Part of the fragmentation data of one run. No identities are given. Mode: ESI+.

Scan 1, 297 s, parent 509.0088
ProductMz: 135.0774, 146.0893, 149.1324, 153.0245, 159.0096, 162.0867, 164.0454, 177.1128, 187.0724, 190.1665, 205.1269, 223.2430, 246.8940, 246.9258, 301.0234, 304.9299, 352.8324, 363.0964, 369.2034, 414.2557, 417.7346, 437.0293, 437.8861, 445.1931, 448.8799, 449.1978, 489.1963, 502.7357
I(rel): 5, 7, 5, 7, 5, 5, 6, 5, 5, 6, 7, 5, 7, 63, 5, 100, 6, 8, 8, 6, 7, 19, 5, 5, 5, 6, 5, 8

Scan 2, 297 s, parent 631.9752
ProductMz: 132.1029, 133.0845, 182.0807, 217.0867, 221.0705, 226.0794, 233.0510, 249.0523, 261.0428, 299.0110, 299.1383, 345.1403, 345.7158, 372.8202, 373.8231, 375.9567, 392.9695, 418.0228, 502.8487, 512.0311, 544.9120, 545.9179, 560.9039, 562.9194, 583.2630, 613.9754, 619.2306, 631.9783
I(rel): 6, 6, 5, 5, 7, 6, 9, 8, 8, 7, 12, 5, 8, 100, 9, 7, 6, 7, 5, 6, 39, 8, 29, 17, 11, 5, 6, 70

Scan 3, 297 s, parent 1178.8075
ProductMz: 141.0628, 155.0732, 166.0877, 248.0288, 265.0358, 291.1913, 295.1089, 324.1604, 338.2294, 341.2286, 361.1188, 373.1239, 417.1819, 473.1024, 513.5618, 530.9359, 557.2092, 564.1658, 584.9604, 600.8990, 601.8953, 602.9007, 622.0295, 639.1617, 770.4006, 825.4935, 894.2026, 1009.0082
I(rel): 11, 8, 7, 7, 8, 7, 8, 7, 11, 9, 7, 7, 6, 9, 7, 8, 7, 6, 6, 100, 24, 16, 15, 15, 10, 7, 7, 8

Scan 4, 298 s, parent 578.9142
ProductMz: 80.0615, 147.0435, 148.0503, 177.1085, 189.0894, 190.0919, 209.0588, 217.9221, 237.0546, 245.9194, 248.0582, 255.0730, 264.0469, 265.0485, 266.0533, 297.1244, 299.1406, 372.8228, 373.8208, 391.9538, 392.9516, 501.4873, 518.8458, 560.9067, 561.9138, 575.3031, 577.3319, 578.9194
I(rel): 3, 22, 4, 3, 11, 3, 5, 3, 14, 4, 3, 3, 4, 50, 8, 15, 5, 100, 7, 39, 8, 3, 5, 58, 9, 3, 5, 19

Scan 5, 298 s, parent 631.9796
ProductMz: 103.0764, 171.0858, 193.1053, 217.0893, 219.0750, 249.0580, 258.0645, 276.0730, 285.0251, 299.1438, 342.8415, 372.8215, 373.8138, 373.8347, 374.8243, 375.9564, 450.2800, 499.2775, 502.2382, 542.9777, 544.9055, 545.9255, 560.9036, 562.9167, 566.7039, 584.5677, 626.0223, 631.9797
I(rel): 5, 12, 5, 8, 6, 12, 5, 5, 5, 9, 5, 100, 5, 6, 5, 13, 8, 6, 6, 5, 19, 9, 10, 21, 6, 6, 5, 77

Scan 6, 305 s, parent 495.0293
ProductMz: 131.0548, 150.0661, 171.0786, 174.0985, 205.0655, 221.0559, 232.0487, 234.0684, 246.9242, 247.9273, 249.0579, 250.0724, 261.0552, 262.0608, 263.0703, 264.0716, 304.9294, 305.9291, 307.0645, 308.0688, 330.9644, 434.9661, 437.0016, 457.1839, 477.0214, 478.0248, 479.0510, 495.0275
I(rel): 4, 4, 4, 4, 6, 14, 4, 10, 47, 4, 13, 5, 5, 24, 8, 5, 100, 6, 4, 20, 4, 5, 4, 5, 72, 12, 5, 26

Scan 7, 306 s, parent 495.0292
ProductMz: 131.0479, 149.0977, 171.0798, 173.0940, 190.9336, 205.0639, 221.0588, 222.0626, 232.0519, 234.0663, 235.0714, 246.9241, 247.9296, 249.0550, 261.0582, 262.0598, 263.0727, 304.9310, 305.9385, 307.0551, 308.0667, 325.2006, 388.9623, 434.9747, 477.0184, 478.0251, 479.0198, 495.0307
I(rel): 5, 2, 2, 4, 3, 7, 10, 3, 6, 17, 4, 22, 5, 11, 3, 15, 6, 100, 9, 5, 19, 2, 6, 2, 78, 13, 4, 15

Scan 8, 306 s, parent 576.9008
ProductMz: 102.0645, 133.0850, 171.0491, 177.0876, 178.1160, 205.0953, 217.9225, 221.1349, 235.0828, 237.0498, 238.0595, 245.9175, 263.0701, 265.0495, 316.8309, 372.7093, 372.8214, 373.8205, 391.9496, 454.1157, 515.1417, 520.2922, 530.2263, 535.0945, 539.0505, 545.2544, 551.0092, 576.9041
I(rel): 4, 6, 4, 3, 3, 5, 13, 6, 5, 4, 4, 7, 10, 9, 5, 3, 100, 11, 7, 3, 3, 5, 3, 3, 4, 5, 3, 6

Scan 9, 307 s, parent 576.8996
ProductMz: 124.0753, 132.1089, 133.0863, 165.0658, 179.0869, 202.1310, 217.9240, 238.0450, 245.8825, 245.9139, 250.1757, 261.0459, 262.9214, 263.0678, 265.0500, 279.0921, 349.1788, 372.8205, 373.8218, 379.0562, 390.0008, 391.9408, 432.2084, 445.0166, 516.8688, 530.8481, 560.9024, 576.9053
I(rel): 5, 6, 13, 5, 6, 6, 17, 6, 5, 7, 6, 6, 7, 21, 20, 5, 5, 100, 10, 6, 7, 5, 5, 6, 11, 5, 12, 7

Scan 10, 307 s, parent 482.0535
ProductMz: 131.0474, 165.0750, 205.0654, 206.0686, 218.0743, 219.0733, 220.0906, 221.0583, 222.0658, 246.9254, 247.0764, 247.9308, 248.0847, 249.0586, 249.0902, 250.0625, 251.0676, 259.0772, 263.0687, 290.9494, 291.9549, 293.0780, 294.0854, 307.0930, 376.9622, 420.9934, 463.0393, 464.0411
I(rel): 3, 4, 5, 4, 2, 2, 3, 9, 10, 55, 3, 3, 6, 4, 3, 38, 6, 4, 2, 100, 13, 7, 13, 3, 3, 3, 55, 15

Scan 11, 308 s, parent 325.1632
ProductMz: 81.0707, 83.0091, 123.1122, 129.1008, 158.0711, 164.1631, 171.0092, 243.1577, 258.0775, 258.1247, 265.1458, 300.1391, 323.1594, 323.1839, 325.1622
I(rel): 20, 4, 8, 5, 6, 7, 6, 4, 4, 4, 10, 4, 7, 16, 100

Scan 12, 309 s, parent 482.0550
ProductMz: 173.0569, 184.0039, 205.0656, 221.0619, 222.0696, 223.0751, 232.0557, 243.1565, 246.9258, 247.9249, 248.0803, 250.0609, 276.0763, 290.9511, 291.9493, 292.9607, 293.0793, 294.0888, 295.1058, 355.1304, 376.9709, 391.1656, 392.1625, 446.5157, 462.9889, 463.0399, 464.0406, 482.0546
I(rel): 7, 6, 5, 10, 19, 6, 7, 5, 72, 9, 6, 26, 21, 100, 7, 6, 8, 18, 5, 6, 9, 8, 6, 6, 8, 69, 16, 19

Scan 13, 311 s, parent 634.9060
ProductMz: 103.0402, 109.1029, 157.0974, 166.0883, 168.1080, 177.1141, 178.0865, 187.0715, 237.0859, 242.0896, 356.4022, 357.2930, 372.8202, 405.6648, 405.9443, 430.8264, 488.2006, 535.3887, 562.9202, 563.3994, 563.9208, 600.8369, 612.3343, 621.1741, 622.1619, 630.7067, 632.4357, 632.9702
I(rel): 11, 14, 11, 17, 13, 25, 17, 15, 13, 13, 14, 19, 83, 12, 12, 100, 11, 14, 94, 14, 30, 14, 14, 32, 16, 11, 19, 11

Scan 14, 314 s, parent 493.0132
ProductMz: 143.0816, 149.1313, 174.0681, 193.0806, 234.0666, 236.0808, 245.9097, 246.9258, 247.1459, 248.9348, 304.9303, 305.9340, 309.2470, 389.1995, 393.2113, 431.2560, 437.0316, 452.1997, 455.1136, 464.1709, 466.0309, 472.2612, 475.0124, 477.2920, 490.3874, 491.2325, 491.3119, 493.0177
I(rel): 3, 3, 3, 3, 2, 3, 2, 33, 3, 2, 100, 3, 2, 4, 2, 2, 3, 2, 2, 3, 2, 3, 3, 2, 3, 3, 3, 13

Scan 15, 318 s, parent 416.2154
ProductMz: 87.0415, 91.0515, 107.0854, 111.0431, 117.0693, 119.0850, 120.0883, 129.0543, 133.0632, 135.0792, 136.0838, 147.0679, 148.0695, 281.1378, 409.1099, 416.2201
I(rel): 1, 2, 3, 1, 1, 100, 11, 2, 1, 14, 2, 2, 1, 2, 1, 4

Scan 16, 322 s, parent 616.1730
ProductMz: 185.9498, 206.9707, 225.9258, 232.9207, 243.9458, 244.9237, 245.9367, 246.9220, 247.9326, 248.9173, 265.9456, 267.9367, 269.9340, 274.9333, 287.9506, 291.9386, 329.9576, 331.9558, 393.9686, 413.9785, 455.9903, 475.9944, 477.9920, 498.1409, 540.0005, 557.1570, 558.1580, 616.1819
I(rel): 29, 21, 19, 33, 19, 24, 69, 23, 44, 32, 19, 24, 24, 21, 21, 25, 20, 56, 30, 25, 25, 23, 26, 31, 43, 32, 26, 100

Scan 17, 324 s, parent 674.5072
ProductMz: 96.0921, 117.0920, 118.0873, 119.0891, 131.0707, 175.0943, 190.1143, 205.9988, 341.1451, 343.1393, 349.2552, 357.1457, 357.2301, 358.1574, 359.1488, 374.1570, 381.2486, 410.3189, 437.2538, 469.1017, 510.2222, 596.3998, 598.3688, 631.1002, 648.3256, 657.4750, 658.4583, 674.5093
I(rel): 19, 56, 12, 11, 12, 14, 16, 17, 19, 11, 11, 57, 18, 12, 29, 14, 16, 13, 11, 13, 12, 11, 11, 13, 15, 29, 12, 100

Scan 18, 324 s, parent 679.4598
ProductMz: 86.0953, 117.0909, 124.9360, 125.9863, 164.9741, 176.9861, 199.1225, 233.1424, 254.1479, 357.1524, 366.2500, 369.1287, 372.1663, 372.8324, 375.4359, 429.7402, 479.3182, 493.2150, 520.8050, 525.2878, 525.7552, 562.6771, 577.1560, 611.1298, 623.2124, 675.4742, 676.4981, 679.4604
I(rel): 1, 1, 1, 1, 1, 1, 2, 1, 3, 3, 1, 1, 1, 1, 1, 2, 1, 1, 1, 1, 1, 1, 1, 1, 1, 1, 1, 100

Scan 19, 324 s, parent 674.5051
ProductMz: 131.0855, 133.0875, 175.1221, 177.1138, 205.1875, 233.1740, 245.9124, 257.1323, 291.2069, 303.0206, 345.1143, 365.2540, 390.1388, 398.1679, 423.1814, 490.3488, 513.2480, 557.1609, 582.2368, 587.4714, 591.2183, 616.1840, 631.3185, 637.9942, 640.2756, 657.4727, 671.3902, 674.5092
I(rel): 9, 20, 12, 13, 11, 39, 14, 10, 11, 10, 9, 12, 10, 10, 15, 12, 10, 14, 12, 11, 9, 11, 12, 12, 12, 28, 12, 100

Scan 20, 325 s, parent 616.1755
ProductMz: 162.9611, 204.9763, 208.9656, 212.9164, 227.9290, 243.9401, 245.9357, 246.9211, 248.9174, 268.9931, 269.9428, 274.9377, 287.9429, 289.9412, 290.9328, 331.9539, 352.9433, 411.9709, 413.9641, 455.9895, 475.9794, 476.0082, 478.0035, 498.1487, 499.1505, 540.0126, 557.1597, 616.1795
I(rel): 20, 17, 20, 44, 26, 24, 48, 28, 46, 22, 43, 28, 48, 41, 22, 39, 31, 18, 17, 22, 18, 32, 19, 44, 27, 28, 40, 100

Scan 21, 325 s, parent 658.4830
ProductMz: 77.0621, 87.0432, 95.0822, 100.1129, 117.0903, 130.0847, 175.1343, 233.1783, 292.2234, 325.2023, 327.2336, 349.2579, 357.1347, 390.1389, 428.7689, 483.3560, 489.2027, 498.1494, 557.1420, 558.1729, 608.7381, 616.1312, 616.1738, 618.1840, 626.3924, 640.3538, 655.3157, 656.2801
I(rel): 12, 9, 11, 32, 100, 9, 48, 19, 9, 9, 8, 18, 17, 8, 8, 10, 9, 19, 22, 20, 10, 19, 57, 17, 8, 10, 11, 12

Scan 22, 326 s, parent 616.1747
ProductMz: 241.9439, 243.9416, 245.9373, 247.9326, 248.9781, 250.9091, 266.9274, 267.9401, 269.9365, 287.9401, 288.9297, 309.9527, 331.9548, 349.9703, 371.9666, 373.9685, 391.9711, 393.9668, 411.9792, 413.9730, 477.9863, 497.1464, 498.1439, 540.0051, 557.1631, 558.0168, 558.1666, 616.1755
I(rel): 19, 41, 100, 46, 26, 25, 19, 24, 30, 23, 24, 22, 23, 22, 35, 22, 21, 19, 29, 27, 30, 43, 41, 58, 53, 19, 22, 80

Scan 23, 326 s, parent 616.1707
ProductMz: 185.9434, 189.9739, 204.9728, 212.9148, 245.9386, 246.9201, 247.9327, 248.9166, 254.9194, 267.9446, 288.9315, 289.9412, 290.9244, 331.9560, 351.9589, 393.9636, 413.9834, 455.9804, 475.9905, 477.9927, 483.1276, 497.1405, 498.1519, 499.1517, 539.9974, 557.1677, 614.1791, 616.1733
I(rel): 11, 11, 18, 26, 26, 30, 30, 18, 14, 14, 11, 11, 22, 17, 11, 18, 13, 18, 16, 11, 13, 14, 21, 16, 12, 24, 16, 100

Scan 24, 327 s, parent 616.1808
ProductMz: 182.9684, 186.9644, 194.9709, 212.9103, 227.9651, 243.9422, 245.9358, 246.9215, 269.9371, 274.9367, 285.9489, 287.9472, 289.9441, 290.9277, 291.9371, 309.9549, 331.9556, 351.9586, 352.9464, 393.9695, 413.9784, 475.9941, 498.1593, 540.0077, 557.1670, 558.1649, 614.1871, 616.1741
I(rel): 12, 16, 14, 16, 14, 17, 65, 24, 48, 18, 25, 24, 24, 14, 15, 16, 56, 29, 12, 27, 30, 34, 34, 26, 41, 13, 18, 100

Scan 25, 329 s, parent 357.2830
ProductMz: 83.0856, 101.0629, 107.0840, 119.0858, 121.0941, 133.1064, 135.1146, 145.0993, 150.1328, 161.1301, 163.1479, 175.1479, 177.1613, 185.1396, 194.9675, 195.1328, 213.1630, 215.1794, 221.1587, 235.1606, 243.2126, 247.1647, 262.1850, 316.0029, 325.2683, 332.2036, 332.3120, 339.2653
I(rel): 44, 39, 97, 80, 39, 43, 39, 42, 36, 52, 61, 67, 39, 48, 47, 52, 42, 38, 44, 39, 38, 60, 47, 39, 52, 69, 55, 100

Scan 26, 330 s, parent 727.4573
ProductMz: 204.1875, 245.0073, 301.1161, 337.2641, 339.1484, 339.2574, 357.2921, 358.2835, 387.1620, 413.2645, 414.2664, 415.2807, 415.3291, 416.2806, 417.2996, 418.2934, 433.2884, 434.2944, 459.0915, 475.1324, 575.2053, 582.6617, 589.3008, 611.0401, 696.0364, 723.4541, 723.5762, 727.4503
I(rel): 3, 3, 3, 4, 3, 4, 4, 4, 4, 6, 9, 100, 4, 17, 6, 3, 20, 5, 3, 4, 4, 4, 4, 3, 4, 4, 3, 4

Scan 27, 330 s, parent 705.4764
ProductMz: 113.8554, 135.1152, 144.0793, 149.0594, 163.1479, 168.1091, 196.1440, 215.1797, 225.1624, 226.0566, 229.2085, 243.1765, 243.2148, 247.1681, 249.0605, 261.1840, 264.1191, 302.2788, 339.2754, 356.2539, 357.1547, 357.2796, 358.2814, 372.1487, 375.2762, 524.9329, 581.2518, 663.7556
I(rel): 4, 6, 4, 4, 10, 4, 4, 5, 5, 5, 4, 4, 4, 7, 4, 4, 4, 4, 5, 4, 5, 100, 32, 4, 5, 4, 4, 4

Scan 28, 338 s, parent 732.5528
ProductMz: 111.0570, 131.0685, 155.0804, 177.0312, 199.1231, 229.1951, 234.1716, 250.0419, 285.1703, 291.2127, 305.2068, 317.2507, 357.1561, 368.2792, 372.1719, 375.1746, 387.1314, 411.7879, 437.1842, 479.2817, 483.7335, 537.9737, 569.2254, 712.4045, 715.5326, 727.3632, 730.5063, 732.5588
I(rel): 17, 25, 17, 24, 19, 19, 25, 20, 21, 25, 25, 19, 19, 19, 19, 23, 19, 29, 27, 18, 22, 24, 20, 25, 45, 23, 19, 100

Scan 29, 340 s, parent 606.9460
ProductMz: 132.0835, 177.0738, 193.0702, 194.0849, 199.0764, 199.1316, 203.0461, 219.0795, 221.0614, 247.0759, 248.0358, 249.0531, 250.0574, 257.0784, 297.1904, 301.1590, 336.9904, 372.8216, 374.9524, 375.9528, 386.8857, 416.8470, 418.3807, 523.0132, 544.9011, 588.9374, 589.9457, 606.9494
I(rel): 9, 11, 12, 11, 9, 13, 12, 10, 44, 21, 10, 100, 12, 9, 9, 9, 9, 91, 11, 35, 14, 27, 9, 9, 16, 66, 9, 24

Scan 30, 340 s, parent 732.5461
ProductMz: 117.0892, 175.1303, 189.1075, 256.9016, 286.1263, 304.1351, 353.2071, 435.2723, 465.3488, 465.6841, 483.3572, 493.4427, 535.1865, 566.7038, 581.4285, 621.1537, 642.9785, 690.1827, 714.1366, 715.5273, 716.5312, 724.7092, 724.8989, 728.8922, 729.3222, 729.9965, 730.8425, 732.5514
I(rel): 25, 28, 8, 9, 8, 8, 16, 9, 23, 8, 8, 8, 11, 12, 10, 8, 7, 10, 8, 14, 19, 8, 10, 13, 8, 9, 8, 100

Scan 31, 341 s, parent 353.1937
ProductMz: 80.9454, 81.0741, 84.0871, 95.0155, 95.0828, 103.0781, 109.1004, 151.0726, 151.1502, 152.1484, 165.0522, 209.1881, 211.1705, 233.1582, 239.8217, 257.1261, 291.1931, 293.1700, 313.1825, 322.6529, 323.1926, 331.3076, 332.3144, 335.2992, 350.2906, 351.2162, 351.3077, 353.1954
I(rel): 3, 7, 4, 4, 3, 4, 9, 3, 14, 3, 3, 3, 3, 5, 4, 6, 6, 10, 3, 7, 3, 6, 3, 5, 5, 19, 6, 100

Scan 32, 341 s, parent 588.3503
ProductMz: 87.0207, 123.1035, 135.1095, 143.0945, 160.1015, 177.1164, 178.1073, 179.1089, 196.1144, 257.2501, 258.0804, 272.1597, 276.0841, 313.2757, 314.2761, 350.1317, 372.8259, 372.9532, 428.0160, 538.5942, 546.0189, 546.9130, 558.0076, 570.3405, 584.2896, 585.3180, 586.0351, 588.3523
I(rel): 3, 3, 3, 3, 5, 4, 18, 6, 8, 4, 3, 3, 7, 48, 7, 3, 5, 3, 3, 3, 3, 3, 3, 4, 4, 3, 4, 100

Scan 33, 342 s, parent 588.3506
ProductMz: 123.1180, 124.0797, 143.0893, 160.0988, 178.1068, 179.1063, 192.0314, 196.1186, 197.1265, 201.0914, 201.1615, 258.0676, 276.0876, 283.3223, 313.2737, 314.2763, 332.1142, 333.2146, 350.1216, 372.8203, 393.0483, 546.9229, 570.2987, 571.3494, 585.2761, 586.0428, 586.2769, 588.3518
I(rel): 2, 1, 1, 2, 16, 1, 1, 10, 3, 1, 1, 3, 3, 1, 28, 5, 1, 1, 3, 2, 1, 1, 1, 1, 3, 2, 2, 100

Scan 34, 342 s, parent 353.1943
ProductMz: 79.0189, 95.0830, 97.0693, 103.0788, 111.0807, 171.0088, 209.1924, 225.0615, 227.1102, 233.1446, 246.1806, 283.0585, 293.1695, 294.1747, 295.2784, 296.6957, 309.2416, 327.2586, 331.1861, 336.2078, 343.1944, 351.1854, 351.2171, 351.3055, 353.1955
I(rel): 4, 6, 5, 5, 5, 3, 6, 4, 5, 4, 4, 5, 16, 4, 5, 4, 4, 9, 5, 3, 4, 3, 15, 3, 100

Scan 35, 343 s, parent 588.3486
ProductMz: 111.0470, 131.0196, 143.0817, 146.0952, 160.0912, 178.1090, 196.1274, 197.1339, 201.1408, 207.1327, 227.1202, 258.0709, 276.0800, 313.2743, 314.2770, 315.2773, 343.1674, 350.1298, 372.8171, 373.8315, 451.3333, 486.1093, 527.2853, 546.9266, 570.8613, 586.0131, 586.2662, 588.3547
I(rel): 5, 4, 4, 4, 4, 35, 4, 4, 4, 4, 4, 5, 4, 47, 14, 4, 4, 6, 7, 7, 4, 5, 4, 11, 4, 4, 4, 100

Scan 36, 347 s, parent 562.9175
ProductMz: 117.0927, 129.0863, 131.0432, 173.0939, 199.0750, 217.9217, 221.0569, 222.0626, 249.0553, 250.0601, 271.2155, 273.0832, 309.0660, 372.8215, 375.9039, 375.9585, 428.2864, 436.8873, 461.9952, 501.2682, 512.3185, 512.8510, 517.2213, 544.9062, 545.9208, 555.3703, 561.3167, 561.3875
I(rel): 6, 5, 10, 10, 6, 11, 25, 6, 38, 9, 6, 6, 6, 100, 7, 21, 6, 8, 6, 6, 6, 7, 7, 59, 9, 6, 43, 9

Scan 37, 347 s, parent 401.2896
ProductMz: 115.0837, 133.9657, 141.0653, 149.0938, 159.1177, 177.0228, 211.0774, 245.7656, 269.1525, 269.9343, 275.9201, 284.2163, 293.0840, 315.1760, 320.1201, 327.3529, 335.9937, 351.0929, 365.3171, 372.8566, 376.9932, 378.0102, 384.3193, 399.2591, 399.2784, 399.3698, 399.7762, 401.2839
I(rel): 11, 4, 8, 5, 7, 14, 5, 6, 6, 7, 8, 5, 6, 5, 4, 12, 10, 5, 4, 6, 11, 6, 6, 4, 6, 6, 5, 100

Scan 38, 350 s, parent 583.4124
ProductMz: 83.0833, 124.0801, 126.0902, 133.0852, 159.1181, 168.1052, 188.1056, 192.1184, 227.1774, 232.1344, 288.2126, 317.1842, 372.2059, 376.2934, 396.3494, 440.3059, 441.3136, 458.3265, 459.3267, 460.3350, 461.2431, 523.2507, 535.8227, 558.0270, 565.4073, 581.2918, 581.3976, 583.4175
I(rel): 5, 11, 7, 7, 5, 8, 5, 7, 8, 7, 5, 6, 5, 5, 6, 14, 11, 100, 14, 14, 6, 6, 5, 5, 9, 26, 30, 57

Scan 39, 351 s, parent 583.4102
ProductMz: 89.0523, 126.0893, 163.1095, 191.0024, 193.1365, 194.1226, 196.1378, 201.1678, 274.1645, 275.0458, 285.2245, 299.2201, 307.2417, 371.1515, 376.3079, 438.3023, 440.3166, 441.3261, 458.3272, 459.3276, 460.3461, 534.3802, 547.3837, 564.2905, 565.4034, 581.2745, 581.3875, 583.4126
I(rel): 9, 13, 7, 7, 8, 8, 14, 7, 9, 8, 7, 8, 8, 8, 9, 10, 32, 11, 100, 38, 8, 10, 12, 8, 9, 14, 15, 100

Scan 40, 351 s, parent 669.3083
ProductMz: 131.0820, 144.0667, 145.1031, 149.1343, 158.1088, 172.1269, 177.1268, 227.1818, 228.1787, 231.1368, 240.9778, 361.8958, 367.1981, 429.2310, 482.2134, 489.2530, 508.3017, 547.4152, 549.2757, 570.2990, 609.2892, 610.2713, 610.3052, 623.0436, 646.3033, 667.3158, 667.7383, 669.3129
I(rel): 4, 5, 4, 5, 5, 4, 6, 26, 4, 4, 5, 6, 4, 6, 6, 7, 4, 5, 7, 5, 25, 4, 4, 4, 5, 7, 4, 100

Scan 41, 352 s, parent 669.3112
ProductMz: 102.0587, 119.0885, 123.0577, 157.0970, 161.0953, 171.1152, 189.1267, 191.1040, 227.1767, 279.1586, 325.6697, 337.1515, 394.2713, 489.2423, 528.2845, 549.2687, 606.3062, 607.3090, 609.2690, 617.9308, 620.8829, 622.0292, 664.3510, 665.3047, 665.4438, 666.3278, 667.3220, 669.3159
I(rel): 6, 6, 7, 7, 10, 13, 7, 8, 16, 7, 8, 7, 7, 8, 8, 15, 6, 7, 8, 7, 7, 11, 7, 6, 9, 6, 13, 100

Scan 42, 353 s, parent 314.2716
ProductMz: 81.0663, 100.0368, 119.8564, 127.1490, 135.1200, 152.1391, 163.1490, 172.9778, 180.1772, 233.2263, 235.2013, 239.1689, 241.7495, 250.2544, 252.2612, 267.1519, 268.2750, 270.2742, 280.0677, 280.2322, 294.2019, 296.2115, 296.2579, 297.0139, 297.2679, 298.2746, 300.1280, 312.3733
I(rel): 7, 6, 7, 8, 9, 7, 5, 7, 4, 6, 5, 5, 9, 42, 28, 6, 7, 4, 7, 5, 8, 6, 100, 5, 20, 9, 8, 5

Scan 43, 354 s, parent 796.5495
ProductMz: 177.1178, 221.1523, 266.1685, 308.9768, 313.2747, 316.2751, 364.1971, 384.1726, 386.1803, 390.9754, 412.0539, 429.2690, 433.1952, 434.2321, 454.2847, 467.1985, 473.2009, 498.2121, 505.4612, 506.3112, 593.3372, 693.7180, 762.2395, 764.8656, 792.2564, 792.5931, 793.9906, 796.5504
I(rel): 4, 4, 4, 4, 11, 4, 4, 4, 4, 4, 4, 5, 4, 4, 8, 3, 3, 4, 4, 5, 3, 4, 4, 5, 3, 4, 5, 100

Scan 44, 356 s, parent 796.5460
ProductMz: 96.0937, 139.1145, 195.0231, 205.1933, 240.1343, 265.1507, 272.8599, 309.1968, 357.2219, 385.1744, 445.2159, 454.2928, 456.2961, 476.2808, 505.2635, 520.1786, 578.8065, 622.0405, 622.4402, 675.4713, 707.6903, 729.9528, 756.4658, 782.7530, 793.5884, 793.9562, 794.0266, 796.5488
I(rel): 5, 3, 4, 4, 3, 4, 4, 5, 3, 4, 4, 15, 4, 9, 3, 6, 5, 5, 5, 5, 3, 4, 4, 4, 8, 5, 5, 100

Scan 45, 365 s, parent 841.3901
ProductMz: 119.0852, 127.0751, 129.0676, 157.0997, 167.0857, 174.9789, 195.1243, 239.0137, 279.2109, 280.2235, 315.1339, 339.2501, 372.8161, 385.1600, 385.2007, 386.1831, 420.1877, 451.1534, 481.2499, 502.2775, 502.3016, 546.9286, 781.3683, 782.3718, 823.0083, 839.3909, 839.4512, 841.3959
I(rel): 15, 8, 16, 9, 11, 8, 9, 8, 16, 10, 8, 15, 21, 9, 8, 10, 9, 9, 18, 8, 10, 9, 19, 20, 8, 21, 12, 100

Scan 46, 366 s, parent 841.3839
ProductMz: 89.0617, 106.0723, 119.0834, 121.1028, 133.0833, 133.9731, 144.0862, 162.0579, 167.0861, 169.0950, 183.1165, 197.1386, 279.2134, 339.2172, 372.8259, 437.2635, 546.9302, 601.3091, 661.3307, 713.3211, 721.3351, 779.3721, 781.3395, 782.3741, 787.9733, 837.9605, 839.3949, 841.3892
I(rel): 10, 9, 19, 11, 9, 8, 8, 10, 12, 10, 10, 10, 14, 14, 15, 10, 17, 11, 23, 9, 8, 12, 17, 24, 8, 10, 21, 100

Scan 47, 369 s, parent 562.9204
ProductMz: 117.0891, 119.0178, 133.0847, 146.0973, 174.0324, 175.0399, 176.0511, 203.1798, 217.0887, 217.9234, 226.1261, 245.9155, 255.1368, 265.0552, 302.9404, 319.6718, 322.9605, 339.2276, 351.9410, 372.8215, 373.8219, 374.8317, 434.1932, 435.1981, 455.0820, 501.2540, 555.5901, 562.9216
I(rel): 4, 6, 13, 6, 4, 15, 4, 4, 4, 16, 5, 12, 5, 6, 5, 4, 5, 3, 3, 100, 11, 4, 3, 3, 3, 3, 7, 83

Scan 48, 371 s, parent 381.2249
ProductMz: 117.9974, 131.0443, 173.1385, 177.0191, 226.9752, 227.1087, 239.1538, 261.1794, 267.1696, 276.9658, 306.1552, 315.2087, 322.2119, 335.0806, 341.2111, 341.8646, 362.1782, 363.2945, 378.6688, 379.2018, 379.2481, 379.3391, 381.2306
I(rel): 7, 4, 7, 5, 5, 7, 5, 4, 4, 4, 7, 3, 13, 6, 9, 4, 6, 6, 6, 6, 8, 7, 100

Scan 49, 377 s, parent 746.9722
ProductMz: 85.1002, 87.0426, 89.0585, 102.0671, 121.0663, 133.0847, 165.0900, 175.0971, 177.1120, 199.1245, 221.1374, 243.1522, 247.2041, 248.2122, 265.1640, 276.1534, 287.1780, 291.2308, 335.2556, 451.2346, 735.9746, 736.4807, 738.4561, 738.9579, 739.4662, 744.4957, 744.9955, 746.9714
I(rel): 10, 6, 24, 7, 5, 31, 5, 6, 23, 11, 12, 5, 21, 5, 5, 5, 5, 24, 6, 6, 10, 7, 8, 8, 7, 29, 29, 100

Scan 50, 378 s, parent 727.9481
ProductMz: 87.0424, 89.0588, 121.0645, 133.0851, 135.0817, 144.0789, 149.0956, 166.0874, 177.1133, 199.1260, 211.1306, 221.1388, 243.1485, 247.2036, 265.1667, 273.2201, 276.1625, 283.1749, 291.2314, 292.2361, 451.2256, 495.2560, 539.2830, 716.4403, 716.9455, 724.9586, 725.4586, 725.9653
I(rel): 7, 33, 9, 31, 9, 15, 4, 6, 17, 6, 5, 16, 8, 16, 7, 5, 6, 4, 13, 7, 6, 5, 6, 9, 9, 100, 93, 47

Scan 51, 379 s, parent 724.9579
ProductMz: 89.0593, 121.0638, 124.0825, 127.1490, 133.0851, 155.0999, 177.1112, 221.1389, 243.1494, 247.2060, 248.2091, 265.1632, 291.2316, 309.1905, 407.2047, 419.2245, 451.2296, 653.8804, 713.9662, 714.4741, 716.4510, 716.9449, 717.4473, 721.7522, 722.4758, 722.9875, 723.3984, 724.9578
I(rel): 25, 15, 6, 5, 22, 12, 26, 8, 5, 19, 10, 5, 15, 7, 7, 5, 11, 4, 10, 4, 11, 5, 5, 6, 33, 20, 4, 100

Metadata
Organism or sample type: Homo sapiens
Instrument: maXis impact HD
Extract: 90% ethanol-water
Material: stool (fecal swab)
Method: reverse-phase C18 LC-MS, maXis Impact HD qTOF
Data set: American Gut Phase 1 - Metabolomics
